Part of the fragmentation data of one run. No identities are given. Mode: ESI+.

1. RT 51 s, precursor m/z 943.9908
332.862   15
335.766   20
390.860   14
401.082   18
404.289   15
451.781   12
485.302   27
546.997   20
610.881   17
622.387   17
695.722   14
737.894   11
763.672   14
806.989   11
878.097   15
896.678   14
930.813   14
943.985   100

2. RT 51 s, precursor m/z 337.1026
185.068   15
224.024   17
303.231   19
315.706   16
319.277   12
335.295   22
337.104   100

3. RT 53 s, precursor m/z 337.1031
157.043   19
170.990   4
191.015   25
195.123   28
225.926   18
295.223   16
310.111   18
311.202   15
317.196   15
337.103   100

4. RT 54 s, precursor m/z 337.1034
144.990   23
227.016   19
237.020   10
251.113   11
265.108   16
269.151   14
277.340   5
293.172   17
295.206   18
303.155   17
313.031   14
315.953   12
319.170   18
322.200   13
334.760   10
335.128   16
337.104   100

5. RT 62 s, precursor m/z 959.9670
212.917   41
406.959   51
458.959   26
489.940   32
503.593   36
584.871   27
620.933   28
689.839   34
703.672   41
746.538   43
749.030   26
764.888   33
824.458   40
915.978   24
921.993   28
957.822   31
957.979   61
959.972   100

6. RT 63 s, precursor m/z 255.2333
94.076   19
115.074   81
131.106   79
150.134   75
151.099   100
157.125   44
158.087   58
163.147   21
164.980   68
185.981   72
219.932   65
237.817   21
237.876   23
255.237   30

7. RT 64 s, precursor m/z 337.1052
97.966   15
151.090   18
161.011   18
168.992   22
176.952   14
225.110   17
299.269   18
314.205   15
317.172   15
318.222   18
319.178   16
335.179   15
337.105   100

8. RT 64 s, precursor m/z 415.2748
209.190   37
259.166   22
301.135   35
345.219   34
360.332   27
395.367   34
413.265   100
413.408   26
415.278   50

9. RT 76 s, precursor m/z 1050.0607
129.054   100
413.254   28
558.763   25
684.752   37
689.081   22
707.690   22
733.182   24
749.412   20
778.034   40
822.978   26
922.531   30
924.043   31
939.218   26
940.347   36
943.994   25
965.092   17
1013.524   26
1033.684   33

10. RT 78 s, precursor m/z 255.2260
110.898   100
168.982   86
172.174   65
174.951   44
180.130   63
185.149   29
197.193   70
211.980   67
212.107   68
213.990   79
215.191   75
235.206   52
237.121   19
237.219   52
238.226   44
253.000   24
253.098   73
253.139   63

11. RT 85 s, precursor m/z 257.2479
109.105   27
110.107   27
164.173   4
167.140   21
179.183   29
195.124   26
205.125   18
219.208   24
237.185   24
257.245   100

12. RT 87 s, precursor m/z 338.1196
96.958   65
184.794   54
205.059   37
280.048   100
297.021   79
298.175   90
313.210   54

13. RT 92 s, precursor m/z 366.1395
253.256   54
274.926   68
303.824   49
305.245   19
309.155   46
317.200   75
323.230   28
339.217   48
349.846   54
366.139   100

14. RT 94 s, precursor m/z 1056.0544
526.150   24
601.541   25
688.277   15
736.273   28
809.156   24
830.991   16
902.911   7
911.850   11
943.986   100
945.014   12
945.119   11
964.603   11
1006.963   14
1011.123   14
1021.911   8
1021.968   20
1030.774   16
1052.911   18

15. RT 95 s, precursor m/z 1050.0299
115.085   29
126.033   31
129.051   100
132.109   43
135.055   53
223.093   34
455.758   24
536.514   36
677.241   26
790.424   29
864.315   24
879.318   30
920.386   43
943.991   71
996.086   26
999.141   35
1005.956   41
1047.964   28

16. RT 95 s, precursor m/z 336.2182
97.852   98
176.021   89
257.244   46
277.078   76
284.043   100
294.707   87
303.685   24
336.214   93

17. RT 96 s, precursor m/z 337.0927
132.983   77
133.087   83
149.131   83
183.029   79
197.042   87
242.943   57
252.241   96
263.006   66
299.083   57
303.294   70
313.101   100
318.211   92
335.208   96
335.263   57

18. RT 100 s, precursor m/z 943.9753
287.251   36
305.133   92
351.971   62
430.047   100
437.820   79
577.065   66
619.555   49
688.872   58
752.946   75
762.864   38
783.941   40
840.750   60
861.047   77
902.480   25
917.508   47
921.993   75

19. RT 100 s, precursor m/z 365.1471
97.040   66
247.046   100
279.086   51
289.865   78
301.138   76
313.383   73
331.197   98
337.288   66
341.177   56
347.263   71
360.796   78

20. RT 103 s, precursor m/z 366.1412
82.922   70
218.103   88
260.135   72
281.189   100
282.756   70
299.180   92
307.855   94
309.365   56
319.103   56
341.082   98
341.718   70
342.149   74
344.894   82
349.202   68
361.690   60
366.142   72

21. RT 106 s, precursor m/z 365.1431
121.084   27
236.083   25
237.106   44
251.088   42
253.019   59
279.153   61
282.713   100
295.881   51
312.187   76
327.211   81
338.024   71
344.184   81
361.830   34

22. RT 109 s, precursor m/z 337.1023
202.865   14
211.204   19
224.928   19
242.075   25
335.146   17
335.230   10
335.270   14
337.103   100

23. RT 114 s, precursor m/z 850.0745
101.906   35
115.036   36
327.221   50
505.252   31
508.918   32
540.139   30
563.539   44
564.428   43
667.842   43
675.967   29
676.006   33
697.582   41
782.950   44
795.059   47
807.994   100
809.022   56
810.029   57
820.303   37

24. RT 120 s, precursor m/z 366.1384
124.909   9
229.072   37
243.107   37
263.054   27
334.924   34
342.175   23
366.135   100

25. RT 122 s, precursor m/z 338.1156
123.877   54
131.003   92
151.006   100
179.108   63
255.930   71
292.739   37
295.107   75
319.231   86
331.223   75
336.185   56

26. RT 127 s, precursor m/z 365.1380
107.911   9
134.838   12
168.837   9
226.135   13
241.116   11
281.760   11
293.090   8
295.189   7
316.899   13
323.241   8
324.172   10
334.389   6
340.249   9
343.144   8
347.200   5
363.281   9
365.136   100

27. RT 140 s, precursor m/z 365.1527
211.059   57
213.070   100
233.813   39
244.994   68
252.959   70
299.186   68
301.141   48
323.237   89
337.701   86
345.012   50
363.296   68

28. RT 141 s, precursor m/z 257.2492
75.028   8
76.077   42
120.044   77
135.039   45
143.067   62
143.084   68
163.152   32
165.031   55
210.143   60
211.209   47
213.922   60
223.111   38
235.933   57
237.121   73
241.277   32
257.246   100

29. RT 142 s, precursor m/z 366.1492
113.979   65
134.992   68
254.173   43
276.095   100
283.051   68
284.969   70
295.189   73
299.993   45
303.159   65
313.027   72
317.154   40
324.014   25
326.397   60
337.120   62
342.164   63
343.210   55
347.909   50
354.901   45

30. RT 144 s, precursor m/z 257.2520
105.027   23
124.998   58
139.081   61
144.107   72
153.124   91
183.094   58
200.820   25
211.001   53
219.217   91
232.971   65
237.225   68
242.032   86
243.061   95
244.923   51
255.020   95
255.154   100

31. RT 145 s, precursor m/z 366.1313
176.019   100
329.855   82
343.203   87

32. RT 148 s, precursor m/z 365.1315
136.132   34
181.002   57
210.862   100
239.237   52
251.091   56
272.177   41
274.949   61
295.206   54
322.922   51
331.121   74
333.399   49
339.085   59
347.219   25
347.308   64
347.924   52
359.905   26
363.182   72
363.251   59

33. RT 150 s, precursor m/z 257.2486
103.078   20
125.098   21
127.991   28
134.861   20
139.862   16
146.065   23
174.961   26
215.001   26
215.202   20
216.205   16
219.214   26
237.221   21
239.992   26
255.128   26
257.249   100

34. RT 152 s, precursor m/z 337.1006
183.032   7
257.241   10
266.929   4
271.160   9
273.022   11
275.923   6
294.185   10
335.211   13
335.270   9
337.105   100

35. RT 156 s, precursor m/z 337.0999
179.148   13
182.177   16
198.153   13
231.176   3
237.876   4
246.986   13
254.033   14
277.224   12
283.091   14
293.196   16
297.911   11
313.214   13
335.234   5
337.104   100

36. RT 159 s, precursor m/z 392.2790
148.888   31
149.021   100
179.050   25
262.122   35
279.156   30
309.155   24
311.171   25
314.918   27
315.190   30
316.952   5
329.179   27
330.032   13
330.231   26
356.173   39
370.207   37

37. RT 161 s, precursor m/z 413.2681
188.979   32
217.034   21
238.908   22
283.155   35
301.131   26
323.148   19
339.104   19
348.024   39
366.905   34
369.242   21
393.023   23
397.118   14
413.266   100

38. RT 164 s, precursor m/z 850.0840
296.024   28
358.954   23
411.929   34
425.178   27
458.508   51
461.907   26
494.842   25
573.991   40
614.163   28
637.338   37
736.960   35
737.771   25
779.396   43
798.082   34
808.005   100
808.235   25
809.019   62
829.329   31

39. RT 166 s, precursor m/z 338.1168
173.886   35
213.021   64
223.962   73
233.114   100
261.826   56
305.169   22
311.199   51
323.230   75
333.752   67
335.179   55
336.361   18

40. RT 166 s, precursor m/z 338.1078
118.044   28
217.216   24
225.959   26
235.014   33
254.849   24
261.913   34
276.251   38
279.120   22
283.198   28
285.238   37
297.842   33
307.014   33
320.288   28
321.318   53
323.221   39
331.215   25
333.243   31
338.108   100

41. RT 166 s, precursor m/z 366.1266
197.976   100
256.080   73
272.309   59
275.709   78
281.125   78
281.195   63
283.711   93
285.285   78
287.697   66
289.330   80
297.183   64
305.161   36
323.172   46
340.149   44
342.178   61
361.220   51
361.349   25
363.949   78

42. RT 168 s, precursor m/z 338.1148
139.100   18
183.207   68
205.013   85
240.239   85
242.069   100
248.104   53
256.880   33
272.982   58
285.732   75
295.193   65
303.245   68
311.188   70
313.196   52
323.004   60
331.074   52
335.157   67

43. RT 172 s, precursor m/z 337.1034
126.955   7
174.012   14
174.867   6
192.895   3
197.148   10
225.110   12
276.714   10
289.137   8
293.240   6
295.069   8
295.199   10
307.160   5
312.232   7
313.197   5
335.166   11
335.215   10
337.104   100

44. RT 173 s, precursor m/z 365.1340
144.937   7
164.947   9
216.021   7
243.105   7
254.900   10
283.929   7
286.291   8
288.227   6
290.150   7
303.141   3
313.884   5
314.307   9
321.754   5
326.081   4
341.163   6
341.229   4
362.060   5
365.136   100

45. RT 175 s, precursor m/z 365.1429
142.829   78
212.838   76
239.811   100
253.038   62
255.870   45
276.334   10
327.214   72
330.929   43
349.247   55
363.145   76
363.247   43
363.289   48

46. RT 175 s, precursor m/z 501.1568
181.066   28
189.056   28
218.880   25
280.905   18
299.958   4
341.145   8
366.261   20
393.004   25
395.177   21
408.052   26
445.904   13
446.682   19
454.909   17
471.810   21
476.964   20
481.125   19
499.137   31
501.150   100

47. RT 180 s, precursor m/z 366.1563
135.048   77
167.045   100
181.935   85
191.172   75
197.048   21
216.079   81
232.091   75
262.074   96
282.127   70
292.879   36
300.127   70
313.768   28
317.750   36
318.034   45
337.815   60

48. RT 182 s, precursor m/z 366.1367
181.061   19
205.082   32
206.007   27
210.909   27
230.916   17
281.179   38
301.083   33
303.180   17
321.286   30
328.061   25
331.977   5
360.117   26
366.138   100

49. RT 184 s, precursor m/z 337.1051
100.944   12
261.150   12
285.729   16
286.224   12
293.175   8
296.182   12
305.137   14
319.178   17
321.236   14
321.283   13
327.945   12
334.170   9
334.844   11
335.179   23
335.277   3
337.103   100

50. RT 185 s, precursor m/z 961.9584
229.916   19
285.965   22
328.793   28
363.042   30
433.235   28
504.979   24
533.393   16
605.963   15
606.845   18
616.874   23
619.729   14
627.423   29
677.967   15
732.003   22
783.541   29
897.400   15
959.960   100
961.960   15

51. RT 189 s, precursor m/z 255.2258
103.080   100
105.027   84
111.078   80
153.124   88
192.139   77
195.097   66
214.030   82
216.932   54
219.902   61
237.219   71
239.247   66
253.149   52
253.288   25

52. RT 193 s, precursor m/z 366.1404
182.949   15
220.946   13
240.289   14
251.091   17
254.125   24
256.743   15
267.212   19
282.910   13
297.114   16
319.156   14
328.136   14
339.669   15
346.859   16
360.351   16
360.389   11
360.986   12
364.234   18
366.135   100

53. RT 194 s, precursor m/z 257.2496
91.048   35
131.106   32
152.065   38
157.123   33
197.014   41
219.221   36
237.250   34
238.223   25
255.084   30
257.252   100

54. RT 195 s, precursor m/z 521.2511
249.149   26
284.942   28
295.199   22
327.084   41
366.151   30
369.166   32
373.188   25
408.892   25
480.483   27
482.496   27
489.491   41
498.494   33
500.996   29
501.483   27
505.843   29
509.489   31
509.994   100
519.016   34

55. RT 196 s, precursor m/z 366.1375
164.840   5
167.083   9
190.029   8
255.221   5
273.055   22
281.179   15
281.863   19
294.140   12
305.092   17
305.781   17
322.354   7
343.080   17
343.181   17
349.243   17
366.135   100

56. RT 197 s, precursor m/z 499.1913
151.038   25
169.047   31
181.042   25
282.950   14
320.107   30
323.241   14
335.234   25
363.042   30
378.200   19
380.980   25
407.863   24
482.335   31
497.245   23
497.280   25
499.192   100

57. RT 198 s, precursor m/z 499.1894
105.027   33
141.053   31
200.040   31
236.858   25
244.998   27
248.999   37
303.187   24
377.322   20
385.234   24
387.231   27
388.013   20
437.705   27
447.890   23
455.228   27
459.429   23
460.086   37
497.014   23
499.193   100

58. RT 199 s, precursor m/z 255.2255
107.085   52
115.132   73
118.993   71
121.101   61
128.063   71
137.107   77
157.116   55
165.805   100
172.849   82
177.106   96
186.047   77
191.836   86
193.978   66
195.100   66
219.213   75
235.094   48
239.207   66
253.133   79

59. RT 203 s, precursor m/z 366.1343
118.111   74
120.009   67
163.040   98
253.954   81
255.208   93
278.190   93
296.004   60
328.237   98
361.379   45
364.002   100

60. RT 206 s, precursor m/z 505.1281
261.099   17
295.193   16
297.904   16
302.968   15
329.053   15
346.155   22
354.170   22
389.182   20
404.922   16
405.066   14
417.107   17
441.502   21
447.132   14
461.303   16
462.159   20
481.216   16
485.044   21
505.128   100

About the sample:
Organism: Homo sapiens
Mass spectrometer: maXis
Preparation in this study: Moist swabs (50% ethanol), extracted in ethanol-water (1:1); reverse-phase C18 LC, ESI positive, Bruker maXis Impact MS/MS.
Material: skin swab
Project: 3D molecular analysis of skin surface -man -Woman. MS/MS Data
